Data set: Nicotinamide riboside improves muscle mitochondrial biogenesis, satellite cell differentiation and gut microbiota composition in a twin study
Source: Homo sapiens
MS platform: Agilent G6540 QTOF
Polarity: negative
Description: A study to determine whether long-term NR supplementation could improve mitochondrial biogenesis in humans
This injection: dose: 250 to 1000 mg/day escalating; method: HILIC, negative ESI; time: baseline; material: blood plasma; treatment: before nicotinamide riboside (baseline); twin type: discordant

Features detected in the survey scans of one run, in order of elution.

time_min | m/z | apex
4.97 | 281.001 | 8.2e2
4.98 | 576.987 | 8.4e2
4.99 | 352.998 | 9.0e2
5.00 | 386.993 | 1.3e3
5.00 | 523.000 | 1.1e3
5.00 | 338.995 | 1.1e3
5.00 | 432.997 | 1.1e3
5.00 | 554.996 | 1.0e3
5.00 | 530.995 | 9.9e2
5.00 | 494.987 | 9.1e2
5.01 | 180.987 | 1.1e3
5.01 | 344.982 | 1.1e3
5.01 | 394.985 | 1.0e3
5.01 | 540.995 | 9.7e2
5.01 | 597.002 | 9.4e2
5.01 | 500.995 | 9.2e2
5.01 | 604.997 | 8.9e2
5.01 | 493.002 | 8.3e2
5.01 | 552.998 | 8.2e2
5.02 | 505.003 | 1.1e3
5.02 | 458.992 | 1.1e3
5.02 | 382.997 | 1.0e3
5.02 | 594.992 | 9.9e2
5.02 | 583.005 | 9.4e2
5.02 | 340.996 | 9.4e2
5.02 | 336.991 | 9.1e2
5.02 | 574.995 | 9.1e2
5.02 | 579.006 | 8.7e2
5.02 | 761.005 | 8.5e2
5.02 | 616.998 | 8.4e2
5.03 | 347.001 | 1.1e3
5.03 | 423.001 | 1.0e3
5.03 | 565.004 | 9.8e2
5.03 | 384.936 | 9.3e2
5.03 | 490.994 | 9.1e2
5.03 | 650.999 | 8.4e2
5.04 | 300.992 | 1.1e3
5.04 | 478.996 | 9.0e2
5.04 | 474.997 | 8.3e2
5.05 | 324.993 | 1.1e3
5.05 | 520.999 | 9.3e2
5.09 | 378.998 | 1.0e3
5.09 | 284.997 | 8.6e2
5.09 | 426.990 | 8.4e2
5.10 | 503.000 | 8.6e2
5.11 | 376.985 | 1.1e3
5.12 | 452.993 | 9.6e2
5.13 | 631.003 | 9.2e2
5.14 | 506.993 | 1.0e3
5.14 | 444.986 | 9.4e2
5.15 | 500.992 | 1.1e3
5.15 | 599.001 | 8.2e2
5.16 | 338.998 | 1.2e3
5.16 | 324.994 | 1.1e3
5.16 | 340.997 | 9.5e2
5.16 | 455.000 | 8.9e2
5.16 | 504.997 | 8.6e2
5.16 | 680.999 | 8.3e2
5.16 | 739.005 | 8.3e2
5.17 | 468.999 | 1.1e3
5.17 | 518.991 | 1.1e3
5.17 | 372.998 | 1.0e3
5.17 | 394.981 | 9.4e2
5.17 | 402.997 | 8.8e2
5.18 | 482.995 | 1.2e3
5.18 | 423.004 | 1.0e3
5.18 | 562.993 | 9.0e2
5.18 | 380.995 | 8.6e2
5.18 | 529.000 | 8.6e2
5.18 | 578.996 | 8.5e2
5.18 | 320.999 | 8.5e2
5.19 | 472.998 | 1.1e3
5.19 | 568.997 | 8.7e2
5.19 | 348.994 | 8.2e2
5.20 | 336.994 | 1.2e3
5.20 | 514.997 | 1.1e3
5.20 | 280.984 | 1.0e3
5.20 | 404.997 | 9.5e2
5.20 | 262.993 | 8.4e2
5.21 | 536.997 | 9.3e2
5.22 | 400.997 | 1.1e3
5.22 | 298.996 | 1.1e3
5.22 | 422.996 | 1.1e3
5.22 | 458.991 | 1.0e3
5.22 | 416.998 | 9.9e2
5.22 | 242.987 | 9.8e2
5.22 | 304.987 | 9.5e2
5.22 | 567.002 | 8.8e2
5.24 | 324.990 | 1.2e3
5.24 | 450.998 | 1.1e3
5.24 | 600.997 | 9.5e2
5.24 | 602.999 | 9.4e2
5.25 | 394.988 | 1.3e3
5.25 | 332.998 | 1.1e3
5.25 | 538.995 | 1.1e3
5.25 | 480.995 | 9.5e2
5.25 | 615.002 | 9.4e2
5.25 | 594.990 | 8.8e2
5.25 | 769.006 | 8.7e2
5.25 | 751.001 | 8.3e2
5.25 | 672.999 | 8.3e2
5.25 | 625.002 | 8.3e2
5.26 | 374.991 | 1.3e3
5.26 | 300.994 | 1.1e3
5.26 | 316.042 | 1.0e3
5.26 | 532.998 | 1.0e3
5.26 | 629.003 | 8.4e2
5.26 | 272.995 | 8.4e2
5.26 | 466.995 | 8.2e2
5.27 | 622.995 | 1.1e3
5.27 | 470.994 | 1.1e3
5.27 | 724.992 | 1.1e3
5.27 | 370.995 | 1.0e3
5.27 | 579.005 | 9.9e2
5.27 | 530.996 | 9.7e2
5.27 | 505.005 | 9.7e2
5.27 | 639.000 | 9.0e2
5.27 | 779.002 | 8.7e2
5.27 | 733.005 | 8.4e2
5.28 | 438.996 | 1.1e3
5.28 | 224.997 | 8.7e2
5.28 | 388.995 | 8.4e2
5.29 | 468.993 | 1.2e3
5.29 | 586.999 | 1.1e3
5.29 | 632.999 | 9.0e2
5.29 | 392.989 | 8.6e2
5.29 | 220.986 | 8.5e2
5.29 | 296.994 | 8.4e2
5.30 | 314.991 | 1.3e3
5.30 | 180.988 | 1.1e3
5.30 | 543.004 | 1.0e3
5.30 | 584.999 | 9.8e2
5.30 | 434.996 | 9.5e2
5.30 | 71.014 | 9.0e2
5.30 | 763.004 | 8.8e2
5.30 | 565.001 | 8.8e2
5.30 | 378.991 | 8.7e2
5.30 | 604.997 | 8.5e2
5.30 | 649.011 | 8.3e2
5.31 | 130.993 | 1.2e3
5.31 | 180.973 | 1.2e3
5.31 | 274.995 | 1.2e3
5.31 | 368.994 | 1.1e3
5.31 | 406.994 | 1.1e3
5.31 | 404.994 | 1.0e3
5.31 | 339.001 | 1.0e3
5.31 | 420.996 | 9.7e2
5.31 | 704.996 | 8.2e2
5.32 | 226.995 | 1.2e3
5.32 | 94.995 | 9.9e2
5.32 | 192.991 | 9.4e2
5.32 | 716.999 | 9.2e2
5.32 | 537.006 | 9.1e2
5.32 | 637.000 | 8.9e2
5.32 | 101.024 | 8.9e2
5.32 | 430.989 | 8.5e2
5.32 | 583.000 | 8.5e2
5.33 | 555.003 | 1.2e3
5.33 | 504.997 | 1.1e3
5.33 | 423.000 | 1.1e3
5.33 | 240.993 | 1.1e3
5.33 | 316.987 | 1.1e3
5.33 | 560.996 | 1.0e3
5.33 | 386.992 | 1.0e3
5.33 | 488.996 | 9.7e2
5.33 | 544.989 | 9.6e2
5.33 | 436.992 | 9.4e2
5.33 | 149.046 | 8.9e2
5.33 | 529.003 | 8.6e2
5.34 | 356.994 | 1.2e3
5.34 | 59.014 | 1.1e3
5.34 | 396.992 | 1.1e3
5.34 | 384.994 | 1.1e3
5.34 | 497.002 | 9.6e2
5.34 | 399.001 | 9.4e2
5.34 | 354.996 | 9.3e2
5.34 | 304.993 | 8.8e2
5.34 | 212.995 | 8.2e2
5.35 | 250.996 | 1.2e3
5.35 | 118.993 | 1.2e3
5.35 | 544.977 | 1.1e3
5.35 | 366.996 | 9.4e2
5.35 | 456.995 | 9.2e2
5.36 | 352.999 | 1.0e3
5.36 | 617.006 | 9.4e2
5.36 | 330.989 | 8.7e2
5.36 | 548.998 | 8.4e2
5.36 | 664.998 | 8.2e2
5.37 | 444.986 | 1.1e3
5.37 | 599.000 | 9.2e2
5.38 | 580.998 | 9.7e2
5.38 | 284.997 | 9.1e2
5.38 | 727.006 | 9.0e2
5.39 | 218.989 | 1.3e3
5.39 | 500.999 | 1.3e3
5.39 | 262.992 | 1.0e3
5.39 | 467.000 | 1.0e3
5.39 | 190.995 | 9.1e2
5.39 | 510.998 | 8.6e2
5.39 | 168.991 | 8.5e2
